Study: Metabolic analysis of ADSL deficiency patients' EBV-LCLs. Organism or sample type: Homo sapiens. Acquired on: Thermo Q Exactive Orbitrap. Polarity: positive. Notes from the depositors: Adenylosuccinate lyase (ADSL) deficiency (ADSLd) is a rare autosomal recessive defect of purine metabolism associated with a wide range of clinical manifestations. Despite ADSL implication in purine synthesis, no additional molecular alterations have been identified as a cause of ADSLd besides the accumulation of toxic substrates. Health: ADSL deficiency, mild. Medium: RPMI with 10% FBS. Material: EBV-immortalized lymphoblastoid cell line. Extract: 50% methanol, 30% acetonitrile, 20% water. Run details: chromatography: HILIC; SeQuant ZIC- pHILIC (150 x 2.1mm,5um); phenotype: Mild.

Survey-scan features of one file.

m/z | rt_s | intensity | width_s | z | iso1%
375.117 | 540 | 1.0e5 | 10 | - | -
72.081 | 540 | 7.6e4 | 21 | - | -
164.029 | 541 | 3.0e5 | 13 | - | -
274.092 | 541 | 1.4e5 | 14 | - | -
430.071 | 541 | 1.3e5 | 54 | - | -
269.994 | 541 | 1.1e5 | 10 | - | -
328.160 | 541 | 8.3e4 | 57 | - | -
311.026 | 543 | 1.5e5 | 10 | - | -
168.077 | 543 | 1.1e5 | 19 | - | -
292.103 | 543 | 8.2e4 | 13 | - | -
385.129 | 544 | 6.1e5 | 19 | - | -
275.950 | 544 | 1.5e5 | 11 | - | -
167.082 | 544 | 1.5e5 | 105 | - | -
258.110 | 544 | 9.6e4 | 19 | - | -
170.129 | 544 | 9.4e4 | 68 | - | -
380.112 | 545 | 1.4e5 | 16 | - | -
244.079 | 545 | 1.1e5 | 32 | - | -
124.076 | 545 | 7.9e4 | 13 | - | -
252.048 | 545 | 7.2e4 | 16 | - | -
74.060 | 546 | 3.8e5 | 19 | - | -
209.978 | 546 | 2.8e5 | 15 | - | -
212.064 | 546 | 2.2e5 | 15 | - | -
161.092 | 546 | 1.5e5 | 38 | - | -
225.123 | 546 | 1.2e5 | 18 | - | -
432.068 | 546 | 1.2e5 | 35 | - | -
212.009 | 546 | 1.1e5 | 13 | - | -
131.118 | 546 | 9.2e4 | 10 | - | -
212.123 | 546 | 8.9e4 | 9 | - | -
194.129 | 546 | 8.7e4 | 16 | - | -
128.082 | 546 | 7.7e4 | 13 | - | -
234.065 | 546 | 7.7e4 | 11 | - | -
225.148 | 546 | 7.3e4 | 8 | - | -
211.012 | 548 | 2.1e5 | 28 | - | -
212.081 | 548 | 1.6e5 | 9 | - | -
592.161 | 548 | 8.4e4 | 30 | - | -
98.060 | 548 | 8.1e4 | 56 | - | -
356.975 | 548 | 7.7e4 | 10 | - | -
310.113 | 549 | 1.6e5 | 14 | - | -
203.103 | 549 | 1.3e5 | 45 | - | -
251.054 | 549 | 1.2e5 | 11 | - | -
168.069 | 549 | 1.0e5 | 54 | - | -
214.107 | 549 | 7.6e4 | 33 | - | -
256.154 | 549 | 7.5e4 | 9 | - | -
139.050 | 550 | 1.7e5 | 6 | - | -
506.088 | 550 | 1.6e5 | 19 | - | -
240.171 | 550 | 1.1e5 | 95 | - | -
188.128 | 550 | 8.8e4 | 9 | - | -
71.073 | 550 | 8.0e4 | 10 | - | -
126.017 | 551 | 3.0e5 | 14 | - | -
98.984 | 551 | 2.9e5 | 15 | - | -
212.127 | 551 | 2.8e5 | 6 | - | -
126.036 | 551 | 1.9e5 | 9 | - | -
198.113 | 551 | 1.7e5 | 104 | - | -
152.071 | 551 | 1.5e5 | 106 | - | -
86.096 | 551 | 1.2e5 | 15 | - | -
237.170 | 551 | 1.1e5 | 53 | - | -
172.133 | 551 | 1.1e5 | 13 | - | -
196.097 | 551 | 1.0e5 | 35 | - | -
125.984 | 551 | 8.5e4 | 7 | - | -
232.041 | 551 | 8.4e4 | 24 | - | -
115.095 | 551 | 8.3e4 | 16 | - | -
205.086 | 551 | 7.2e4 | 10 | - | -
212.085 | 553 | 4.3e5 | 41 | - | -
570.179 | 553 | 2.7e5 | 19 | - | -
376.051 | 553 | 2.1e5 | 11 | - | -
212.081 | 553 | 1.8e5 | 22 | - | -
101.060 | 553 | 1.8e5 | 9 | - | -
212.060 | 553 | 1.3e5 | 4 | - | -
126.006 | 553 | 1.2e5 | 14 | - | -
126.016 | 553 | 1.2e5 | 14 | - | -
567.011 | 553 | 1.1e5 | 15 | - | -
216.123 | 553 | 1.0e5 | 80 | - | -
338.161 | 553 | 7.5e4 | 13 | - | -
185.117 | 553 | 7.5e4 | 18 | - | -
315.158 | 554 | 8.5e5 | 36 | 1 | 15
398.033 | 554 | 4.6e5 | 16 | - | -
484.106 | 554 | 3.9e5 | 14 | - | -
773.077 | 554 | 2.6e5 | 10 | - | -
146.118 | 554 | 1.9e5 | 18 | - | -
125.084 | 554 | 1.6e5 | 10 | - | -
142.123 | 554 | 1.2e5 | 27 | - | -
246.133 | 554 | 1.2e5 | 35 | - | -
184.097 | 554 | 1.1e5 | 31 | - | -
692.025 | 554 | 9.2e4 | 10 | - | -
358.164 | 554 | 8.8e4 | 5 | - | -
220.118 | 554 | 8.6e4 | 18 | - | -
108.011 | 555 | 3.9e5 | 14 | - | -
523.048 | 555 | 3.4e5 | 14 | - | -
648.062 | 555 | 2.1e5 | 9 | - | -
501.065 | 555 | 1.3e5 | 10 | - | -
795.057 | 555 | 1.2e5 | 9 | - | -
609.120 | 555 | 1.2e5 | 5 | - | -
212.180 | 555 | 1.1e5 | 35 | - | -
130.050 | 555 | 1.1e5 | 9 | - | -
107.070 | 555 | 1.1e5 | 25 | - | -
226.107 | 555 | 1.0e5 | 24 | - | -
264.159 | 555 | 1.0e5 | 4 | - | -
401.195 | 555 | 1.0e5 | 18 | - | -
297.148 | 555 | 7.3e4 | 6 | - | -
420.015 | 556 | 3.7e5 | 19 | - | -
